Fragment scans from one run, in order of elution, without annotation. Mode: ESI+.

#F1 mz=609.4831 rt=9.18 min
86.0976 / 4;
104.1037 / 4;
115.0885 / 5;
116.0710 / 4;
155.0139 / 5;
173.0185 / 8;
184.0718 / 13;
184.8631 / 5;
184.8820 / 4;
185.0769 / 5;
187.1050 / 4;
212.0612 / 4;
213.1655 / 4;
233.9593 / 3;
271.0951 / 4;
327.2258 / 100;
328.2281 / 24;
328.2752 / 5;
341.2798 / 4;
347.2993 / 3;
350.3660 / 5;
351.3005 / 3;
351.3638 / 4;
353.3340 / 5;
367.3173 / 5;
369.3163 / 5;
381.2913 / 6;
389.3696 / 4;
423.3762 / 13;
464.2962 / 4;
509.3542 / 5;
529.4041 / 4;
551.2546 / 5;
593.5406 / 5;
607.3662 / 3;
607.4133 / 3

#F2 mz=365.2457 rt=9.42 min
81.0697 / 69;
97.0654 / 62;
142.0772 / 48;
144.0650 / 42;
155.0042 / 78;
171.1178 / 53;
184.0729 / 100;
184.1667 / 66;
186.8796 / 64;
229.0390 / 99;
250.1097 / 70;
261.8638 / 48;
264.2734 / 75;
296.9411 / 70;
305.2884 / 95;
315.1438 / 33;
322.0662 / 64;
349.3290 / 44

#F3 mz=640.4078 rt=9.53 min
61.9809 / 15;
87.0438 / 13;
87.9726 / 11;
116.0776 / 11;
117.0907 / 16;
122.0134 / 10;
140.1080 / 15;
145.0832 / 11;
153.1659 / 13;
161.1142 / 12;
184.0858 / 15;
203.1259 / 11;
203.1544 / 11;
204.1359 / 26;
205.1055 / 12;
219.1246 / 13;
229.1441 / 11;
261.1663 / 11;
268.2913 / 11;
285.2410 / 11;
287.1848 / 15;
316.2175 / 15;
341.2399 / 13;
346.2115 / 11;
399.2436 / 16;
418.1890 / 11;
477.0879 / 14;
570.2194 / 11;
574.3041 / 14;
574.3470 / 11;
584.7360 / 11;
594.9030 / 11;
597.4213 / 16;
617.9188 / 11;
625.4027 / 12;
640.4081 / 100

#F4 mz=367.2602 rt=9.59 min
83.0829 / 17;
97.1004 / 19;
138.9009 / 10;
149.1357 / 16;
158.0129 / 11;
161.1366 / 12;
183.1803 / 11;
184.1746 / 18;
185.8887 / 15;
215.1784 / 18;
278.1508 / 16;
289.1346 / 11;
307.1558 / 12;
308.3205 / 10;
311.1963 / 13;
324.3268 / 100;
325.3315 / 15;
349.3098 / 13;
351.3375 / 15;
365.1031 / 11

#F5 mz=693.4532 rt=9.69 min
63.8983 / 9;
152.0946 / 6;
171.1037 / 7;
190.1130 / 8;
240.0855 / 6;
262.1333 / 7;
282.2839 / 10;
302.2905 / 6;
303.2347 / 6;
311.2941 / 6;
313.2780 / 6;
333.2734 / 8;
340.3984 / 7;
341.1910 / 7;
342.3192 / 8;
355.2543 / 6;
365.0304 / 6;
365.2356 / 7;
383.0209 / 7;
405.4448 / 6;
437.2192 / 7;
455.3100 / 9;
463.2978 / 6;
484.3647 / 7;
495.2770 / 6;
505.3457 / 11;
506.3580 / 7;
506.4099 / 7;
549.2620 / 6;
551.3745 / 6;
593.1472 / 7;
640.5489 / 6;
681.2630 / 6;
690.4420 / 17;
691.4517 / 15;
693.4543 / 100

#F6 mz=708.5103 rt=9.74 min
86.0976 / 10;
108.0859 / 11;
125.0110 / 8;
137.1052 / 9;
147.0626 / 8;
184.0733 / 83;
189.1443 / 10;
301.0136 / 10;
344.1906 / 8;
361.3111 / 8;
367.3154 / 14;
372.1638 / 8;
391.7619 / 8;
408.7906 / 8;
432.3678 / 9;
437.2420 / 8;
494.1132 / 8;
495.2625 / 23;
496.2655 / 8;
497.2851 / 9;
539.3616 / 8;
543.3206 / 8;
551.3269 / 55;
552.3354 / 25;
553.3406 / 13;
606.1595 / 9;
607.3907 / 100;
608.3896 / 31;
609.3969 / 15;
663.4526 / 67;
664.4539 / 37;
665.4560 / 20;
668.6169 / 8;
687.4763 / 12;
705.5133 / 10;
706.5189 / 13

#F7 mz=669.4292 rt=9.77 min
87.0451 / 18;
101.0358 / 14;
102.1056 / 15;
145.0856 / 19;
192.1447 / 15;
200.1244 / 16;
203.1276 / 36;
242.2766 / 15;
242.3000 / 13;
243.2943 / 13;
258.1555 / 19;
261.1726 / 35;
278.1516 / 16;
287.1816 / 14;
287.6837 / 16;
323.9099 / 16;
328.1308 / 18;
345.2322 / 17;
363.1089 / 14;
377.3288 / 18;
435.2874 / 17;
449.3129 / 14;
458.2816 / 14;
479.1702 / 14;
499.3333 / 17;
516.3237 / 16;
523.3350 / 18;
525.4766 / 13;
609.4297 / 14;
610.4064 / 24;
610.4951 / 13;
665.4598 / 22;
666.4615 / 22;
667.4438 / 16;
667.4791 / 19;
669.4260 / 100

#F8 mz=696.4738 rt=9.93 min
87.0459 / 90;
117.0914 / 31;
118.1125 / 31;
157.1225 / 35;
175.1290 / 30;
199.0978 / 31;
200.1229 / 34;
203.1270 / 100;
204.1331 / 28;
206.1289 / 32;
207.1033 / 27;
229.1446 / 64;
230.1413 / 40;
254.8667 / 31;
258.1606 / 33;
261.1712 / 45;
293.1955 / 29;
301.1971 / 36;
319.2141 / 31;
320.2299 / 33;
341.1960 / 33;
345.2248 / 28;
351.0218 / 28;
353.1927 / 29;
364.2651 / 30;
374.7461 / 37;
389.3193 / 33;
417.2386 / 47;
460.2923 / 29;
527.0841 / 28;
551.5073 / 35;
612.4070 / 28;
663.5139 / 30;
676.2163 / 28;
691.0444 / 44;
692.4769 / 28

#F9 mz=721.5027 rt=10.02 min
87.0409 / 20;
93.0689 / 17;
108.0879 / 21;
109.1050 / 17;
184.0759 / 66;
185.0714 / 17;
201.1615 / 23;
203.0377 / 23;
237.0708 / 17;
238.2537 / 22;
239.2366 / 27;
273.1839 / 16;
281.8364 / 20;
282.2816 / 17;
361.2805 / 24;
362.2752 / 17;
429.9529 / 16;
436.3945 / 23;
439.1895 / 27;
495.2626 / 49;
495.9486 / 17;
496.2670 / 20;
498.4175 / 17;
551.3265 / 58;
551.3978 / 18;
552.3280 / 19;
577.5275 / 32;
578.5205 / 26;
579.5644 / 26;
580.5330 / 22;
607.3942 / 38;
663.4495 / 33;
664.4584 / 43;
685.4324 / 100;
703.4144 / 16;
719.4475 / 30

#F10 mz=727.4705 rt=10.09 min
87.0458 / 2;
97.0673 / 2;
115.0753 / 2;
116.0776 / 2;
184.0785 / 2;
200.1200 / 3;
203.1299 / 4;
258.1626 / 2;
261.1722 / 3;
279.1801 / 2;
316.2069 / 2;
327.2310 / 2;
337.2653 / 2;
390.2782 / 2;
450.8054 / 2;
526.5363 / 2;
585.5118 / 2;
586.5187 / 2;
589.5196 / 5;
589.5493 / 4;
608.3810 / 2;
656.4152 / 2;
676.3917 / 2;
685.2090 / 3;
685.2506 / 2;
685.4351 / 100;
685.5126 / 4;
685.6442 / 3;
686.1095 / 2;
686.4393 / 51;
687.4382 / 8;
688.4462 / 3;
689.4459 / 3;
711.5898 / 2;
724.9876 / 2;
727.4711 / 17

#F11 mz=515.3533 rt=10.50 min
114.1496 / 10;
115.9641 / 11;
121.1016 / 15;
150.9939 / 12;
165.0845 / 12;
176.0597 / 9;
184.8916 / 19;
197.0888 / 11;
205.2050 / 9;
215.7915 / 10;
223.1238 / 13;
224.9864 / 10;
251.0504 / 12;
253.9280 / 16;
287.0162 / 10;
292.8140 / 14;
300.9622 / 11;
307.1911 / 14;
317.0097 / 9;
318.8008 / 10;
321.2104 / 8;
337.8040 / 8;
351.0027 / 11;
353.8127 / 9;
363.7818 / 17;
364.7770 / 10;
381.8091 / 14;
383.8316 / 9;
426.8027 / 10;
455.3028 / 9;
470.3771 / 12;
475.2831 / 11;
477.2570 / 9;
512.2208 / 10;
513.4124 / 14;
515.3512 / 100

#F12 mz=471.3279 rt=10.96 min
109.0261 / 12;
124.0459 / 7;
163.0016 / 13;
184.8845 / 7;
197.9349 / 13;
201.2149 / 9;
220.0519 / 6;
240.8502 / 9;
243.9357 / 11;
274.1208 / 9;
285.1328 / 15;
287.1672 / 6;
323.0329 / 12;
325.1443 / 7;
335.8115 / 9;
337.1643 / 7;
353.2625 / 16;
360.1404 / 7;
378.2317 / 6;
388.2129 / 9;
398.1891 / 10;
406.2501 / 9;
425.3217 / 5;
427.2711 / 8;
427.3103 / 9;
427.3555 / 9;
433.3721 / 8;
469.3076 / 13;
469.3377 / 7;
469.3722 / 12;
471.3287 / 100

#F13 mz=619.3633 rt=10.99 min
80.9478 / 9;
118.0905 / 11;
138.0540 / 11;
150.9300 / 9;
155.0681 / 8;
158.0128 / 10;
162.9939 / 9;
184.8898 / 8;
199.0943 / 7;
201.8808 / 10;
216.1331 / 10;
260.9247 / 15;
275.1980 / 9;
313.1803 / 34;
317.1576 / 7;
325.1924 / 8;
325.2338 / 7;
326.3065 / 11;
335.1160 / 9;
341.2421 / 7;
345.2072 / 7;
376.3358 / 7;
387.7546 / 9;
415.2621 / 8;
455.0049 / 7;
487.7000 / 10;
531.3030 / 10;
553.3864 / 25;
554.3864 / 12;
558.3421 / 8;
604.4689 / 10;
616.5738 / 8;
617.3976 / 20;
617.6354 / 8;
617.7737 / 7;
619.3640 / 100

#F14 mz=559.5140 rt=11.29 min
77.8958 / 13;
132.0964 / 27;
162.0541 / 22;
172.0316 / 20;
208.0710 / 22;
222.9812 / 16;
231.1463 / 13;
242.2749 / 24;
262.8457 / 25;
294.2750 / 17;
305.1771 / 22;
307.8638 / 27;
323.2514 / 20;
341.2323 / 14;
344.9289 / 17;
377.2240 / 16;
389.2168 / 16;
393.0026 / 14;
393.2036 / 14;
395.3311 / 14;
396.3198 / 15;
398.8565 / 20;
422.2146 / 23;
425.1360 / 23;
455.0312 / 15;
497.3932 / 16;
501.1509 / 23;
505.2890 / 18;
515.3216 / 18;
516.9554 / 14;
536.3608 / 15;
539.6621 / 17;
557.4266 / 15;
557.4396 / 19;
557.5000 / 22;
559.5151 / 100

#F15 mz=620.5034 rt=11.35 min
87.0466 / 37;
221.1566 / 22;
240.9587 / 28;
242.2967 / 20;
263.8909 / 37;
288.9628 / 23;
291.2210 / 19;
306.1017 / 22;
320.2281 / 28;
339.2964 / 20;
370.2227 / 32;
383.0144 / 21;
387.2274 / 26;
414.9878 / 28;
456.9969 / 22;
463.2436 / 19;
487.0474 / 26;
531.3458 / 22;
533.3317 / 21;
537.2316 / 20;
550.9935 / 21;
562.5884 / 28;
572.5714 / 24;
573.9516 / 24;
581.2850 / 19;
587.4791 / 25;
604.4752 / 27;
606.5031 / 19;
614.6223 / 27;
617.3999 / 24;
617.4325 / 22;
617.5081 / 45;
617.5480 / 24;
617.5618 / 23;
618.4031 / 29;
620.4955 / 100

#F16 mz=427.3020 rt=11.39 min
135.0022 / 18;
136.9702 / 8;
158.9613 / 8;
180.1100 / 13;
184.8846 / 9;
187.1429 / 17;
242.8566 / 15;
289.1649 / 10;
315.1926 / 12;
324.3205 / 16;
331.2085 / 9;
345.0134 / 13;
368.4036 / 16;
369.3733 / 13;
378.2550 / 16;
408.2680 / 13;
409.2205 / 11;
425.1313 / 8;
425.2884 / 18;
425.3523 / 13;
427.3017 / 100

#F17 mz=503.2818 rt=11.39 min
135.0016 / 12;
139.0767 / 16;
162.0463 / 15;
162.9991 / 12;
167.0670 / 14;
168.0732 / 10;
176.0647 / 8;
184.9037 / 9;
185.0035 / 11;
225.0666 / 8;
230.9798 / 16;
235.0214 / 10;
276.3139 / 14;
284.8276 / 8;
302.9375 / 8;
333.1613 / 10;
333.6840 / 11;
349.2317 / 8;
357.1853 / 10;
387.8023 / 10;
389.1457 / 11;
399.2440 / 16;
413.1183 / 14;
421.4750 / 11;
436.9883 / 12;
437.2140 / 12;
449.1936 / 8;
457.2762 / 36;
458.2730 / 19;
458.3271 / 10;
461.8661 / 8;
481.1333 / 11;
501.3033 / 10;
501.3765 / 9;
501.4351 / 14;
503.2778 / 100

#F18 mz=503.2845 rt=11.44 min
49.0563 / 10;
88.9937 / 11;
99.0774 / 11;
134.0229 / 8;
173.0175 / 11;
184.8825 / 11;
184.9799 / 10;
212.0937 / 10;
233.1429 / 11;
239.0469 / 11;
252.9223 / 5;
273.2736 / 11;
301.0078 / 7;
307.2999 / 7;
326.9800 / 6;
329.1943 / 8;
359.1920 / 8;
399.2288 / 15;
400.2643 / 6;
401.2631 / 7;
411.2656 / 11;
413.2776 / 6;
423.2335 / 6;
438.2709 / 8;
443.3375 / 10;
457.2359 / 15;
457.2874 / 12;
457.9376 / 8;
458.2832 / 9;
459.2828 / 8;
472.5278 / 12;
501.1968 / 5;
501.3795 / 25;
501.4272 / 10;
501.4861 / 14;
503.2854 / 100

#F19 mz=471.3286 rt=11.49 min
148.9373 / 10;
187.0295 / 7;
190.9042 / 10;
258.0983 / 9;
258.8493 / 9;
287.1730 / 7;
318.8039 / 11;
329.9593 / 8;
331.1411 / 11;
343.2263 / 10;
387.2556 / 6;
428.2702 / 12;
435.0018 / 9;
453.2617 / 7;
455.3845 / 5;
469.3097 / 8;
469.3874 / 16;
469.4475 / 11;
471.3301 / 100

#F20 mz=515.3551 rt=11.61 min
65.9665 / 10;
140.0658 / 7;
158.9619 / 8;
176.0667 / 8;
185.9869 / 7;
216.9264 / 8;
229.2377 / 9;
234.1576 / 8;
242.9225 / 7;
247.7829 / 10;
250.2453 / 10;
254.9836 / 9;
256.2609 / 10;
257.1792 / 8;
257.2717 / 9;
265.7579 / 8;
270.8994 / 9;
295.0912 / 10;
321.1576 / 8;
332.1908 / 8;
336.8096 / 9;
347.1742 / 11;
349.2106 / 6;
359.1201 / 7;
360.8248 / 7;
371.8313 / 7;
415.8027 / 7;
426.8033 / 9;
453.9854 / 8;
458.3754 / 9;
469.3200 / 10;
477.2448 / 8;
488.9539 / 10;
512.4962 / 7;
513.4246 / 8;
515.3516 / 100

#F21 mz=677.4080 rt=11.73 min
80.9482 / 10;
90.9779 / 12;
161.9684 / 13;
162.0519 / 11;
184.8881 / 13;
200.9563 / 11;
216.9279 / 22;
219.1749 / 10;
226.9531 / 23;
229.1444 / 14;
233.2247 / 14;
270.9191 / 13;
272.9679 / 13;
275.8888 / 12;
306.1091 / 16;
311.3341 / 18;
316.0059 / 10;
323.2164 / 11;
336.2209 / 13;
348.2455 / 13;
382.9371 / 12;
495.2497 / 12;
496.8492 / 11;
538.8509 / 10;
607.9785 / 11;
608.3951 / 11;
611.4781 / 11;
614.5394 / 10;
621.3537 / 10;
631.3882 / 20;
646.9338 / 10;
655.9324 / 13;
674.1044 / 13;
675.4549 / 20;
675.5293 / 15;
677.4066 / 100

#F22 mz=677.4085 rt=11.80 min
150.0620 / 10;
180.8952 / 8;
249.9709 / 8;
260.9441 / 16;
267.0971 / 13;
278.1939 / 12;
282.2803 / 8;
282.7714 / 14;
283.1560 / 9;
294.9366 / 12;
304.9787 / 11;
306.9467 / 10;
318.9445 / 9;
321.2741 / 12;
325.2089 / 8;
352.7995 / 15;
371.1826 / 9;
405.0211 / 8;
418.9853 / 8;
422.2998 / 11;
474.9487 / 10;
477.3387 / 10;
493.0177 / 10;
509.8070 / 8;
523.4335 / 8;
563.2664 / 8;
572.0138 / 11;
589.1750 / 10;
611.4652 / 10;
619.3854 / 11;
619.5392 / 9;
641.4354 / 8;
674.4116 / 8;
674.5613 / 10;
675.4641 / 20;
677.4035 / 100

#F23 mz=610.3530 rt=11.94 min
93.0693 / 16;
121.0888 / 13;
126.0985 / 14;
140.0533 / 12;
146.9113 / 12;
148.0346 / 12;
149.0053 / 12;
154.0690 / 72;
172.0801 / 62;
173.0819 / 19;
191.1186 / 13;
202.0683 / 13;
209.1052 / 14;
216.7657 / 13;
225.1093 / 19;
247.0952 / 13;
257.0775 / 18;
271.0936 / 25;
280.9972 / 16;
290.3269 / 12;
325.3215 / 21;
336.2722 / 76;
337.2758 / 18;
347.0927 / 47;
348.0954 / 18;
381.2916 / 19;
435.3430 / 28;
436.3425 / 16;
437.3399 / 14;
475.2876 / 13;
530.0054 / 13;
534.3495 / 30;
607.3316 / 19;
608.4258 / 23;
608.5282 / 14;
610.3547 / 100

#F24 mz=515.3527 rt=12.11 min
123.0779 / 12;
140.9723 / 11;
142.9404 / 12;
155.0209 / 10;
174.0497 / 9;
180.1070 / 14;
184.9031 / 12;
197.0742 / 9;
216.9136 / 9;
226.1380 / 10;
227.1945 / 16;
240.0669 / 9;
257.2773 / 12;
265.9672 / 13;
272.2083 / 9;
283.2726 / 9;
299.9619 / 12;
303.2934 / 10;
344.7802 / 12;
353.8227 / 9;
408.8024 / 11;
411.2691 / 11;
426.7921 / 17;
469.3424 / 14;
477.9808 / 8;
479.2550 / 9;
488.1868 / 16;
489.3338 / 10;
490.8608 / 9;
494.2844 / 12;
511.9177 / 9;
512.5071 / 10;
513.3399 / 8;
513.4660 / 11;
513.5066 / 9;
515.3535 / 100

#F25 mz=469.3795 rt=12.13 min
97.9212 / 39;
104.9696 / 31;
116.0648 / 44;
123.0387 / 36;
154.9720 / 28;
168.0813 / 41;
176.0651 / 36;
184.8904 / 25;
185.8891 / 38;
186.0165 / 28;
200.9561 / 26;
206.9487 / 30;
210.1380 / 42;
216.9232 / 29;
235.1286 / 29;
280.8700 / 37;
287.1835 / 34;
298.9656 / 34;
302.2017 / 47;
303.1493 / 30;
333.1911 / 34;
336.8003 / 34;
378.1902 / 50;
391.2434 / 36;
401.2345 / 28;
402.2265 / 27;
411.0330 / 29;
425.2900 / 25;
430.3453 / 34;
444.3418 / 32;
444.8489 / 39;
451.3797 / 30;
466.3894 / 36;
466.5139 / 33;
467.5235 / 54;
469.3765 / 100

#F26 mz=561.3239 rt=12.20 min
90.9765 / 19;
95.0819 / 14;
99.0950 / 16;
134.0249 / 23;
140.9610 / 17;
163.0011 / 15;
176.0729 / 21;
180.0010 / 19;
203.9058 / 24;
219.9227 / 16;
231.1978 / 21;
264.7183 / 14;
288.9391 / 21;
301.0967 / 18;
312.8507 / 18;
330.8432 / 16;
336.3333 / 16;
339.3989 / 20;
361.1453 / 24;
363.1086 / 16;
387.2195 / 15;
397.0247 / 17;
435.3865 / 28;
457.3496 / 15;
457.4304 / 19;
461.2787 / 19;
478.9826 / 19;
497.2649 / 15;
515.3352 / 25;
533.9790 / 14;
545.4966 / 16;
558.3951 / 18;
559.3783 / 92;
559.4531 / 30;
559.5197 / 100;
561.3239 / 91

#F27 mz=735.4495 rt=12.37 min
90.9773 / 11;
117.0990 / 12;
132.9887 / 10;
158.9654 / 13;
160.0382 / 14;
177.0710 / 13;
184.0809 / 13;
184.9277 / 12;
214.9480 / 11;
226.9495 / 25;
261.2170 / 13;
275.0826 / 13;
294.9318 / 11;
302.9892 / 13;
329.1819 / 14;
334.0289 / 11;
340.8572 / 16;
357.0123 / 11;
358.9831 / 11;
362.9373 / 13;
397.8044 / 11;
403.2067 / 11;
426.9487 / 14;
440.1685 / 14;
478.0249 / 12;
504.9039 / 12;
537.3362 / 11;
554.9045 / 14;
583.3989 / 11;
611.4462 / 11;
664.4906 / 14;
698.4463 / 11;
732.5906 / 11;
733.5479 / 11;
733.5855 / 18;
735.4492 / 100

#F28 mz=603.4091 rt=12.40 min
162.0455 / 19;
198.0248 / 11;
201.1223 / 7;
216.9193 / 9;
226.9553 / 11;
242.2861 / 11;
259.8668 / 8;
275.1459 / 8;
287.1645 / 11;
314.1036 / 8;
315.8676 / 8;
317.0947 / 8;
322.1411 / 8;
326.3074 / 9;
337.9648 / 8;
338.1695 / 8;
338.9449 / 8;
349.1766 / 11;
354.8043 / 8;
365.0885 / 9;
375.0114 / 8;
383.1193 / 8;
391.2157 / 11;
401.2383 / 9;
417.2585 / 8;
420.8027 / 12;
421.0107 / 11;
431.4261 / 7;
471.4729 / 13;
489.2872 / 11;
509.3143 / 9;
593.1974 / 8;
600.3552 / 9;
600.5208 / 12;
601.5286 / 8;
603.4071 / 100

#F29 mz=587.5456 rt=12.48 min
80.9460 / 14;
107.9639 / 15;
120.0057 / 12;
131.0519 / 11;
132.9887 / 9;
146.9082 / 12;
148.9342 / 10;
158.9699 / 16;
176.0646 / 16;
184.8818 / 11;
216.9243 / 15;
216.9695 / 11;
226.9540 / 10;
254.9834 / 18;
284.3010 / 15;
286.9988 / 10;
296.9232 / 12;
297.0294 / 13;
299.0026 / 16;
311.0875 / 11;
315.2066 / 13;
341.9077 / 11;
360.2120 / 11;
383.0135 / 9;
395.0261 / 9;
405.2931 / 12;
421.2416 / 9;
481.0198 / 10;
490.3640 / 12;
519.2680 / 9;
543.1301 / 10;
545.0126 / 12;
545.2354 / 11;
550.0221 / 9;
557.8961 / 8;
587.5493 / 100

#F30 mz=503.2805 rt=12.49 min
80.9441 / 11;
140.0486 / 11;
168.0676 / 10;
172.9840 / 10;
192.0060 / 9;
212.0171 / 12;
216.9223 / 14;
217.1419 / 12;
232.9017 / 9;
235.2008 / 10;
252.8709 / 9;
301.0300 / 16;
302.8538 / 7;
308.2744 / 7;
322.9323 / 10;
334.9881 / 10;
343.1726 / 11;
353.2320 / 14;
373.2105 / 10;
385.7252 / 15;
399.2384 / 10;
411.2811 / 7;
437.1826 / 9;
438.1932 / 8;
446.6978 / 16;
450.9470 / 8;
453.4959 / 10;
457.2765 / 23;
458.1133 / 7;
458.2793 / 28;
461.2501 / 6;
463.3871 / 16;
501.3400 / 12;
501.3695 / 14;
501.4340 / 10;
503.2854 / 100

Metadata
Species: Mus musculus
MS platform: maXis
Genotype: specific pathogen free
Method: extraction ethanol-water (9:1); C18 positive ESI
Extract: ethanol-water (9:1)
Sex: female
Health: healthy
Study: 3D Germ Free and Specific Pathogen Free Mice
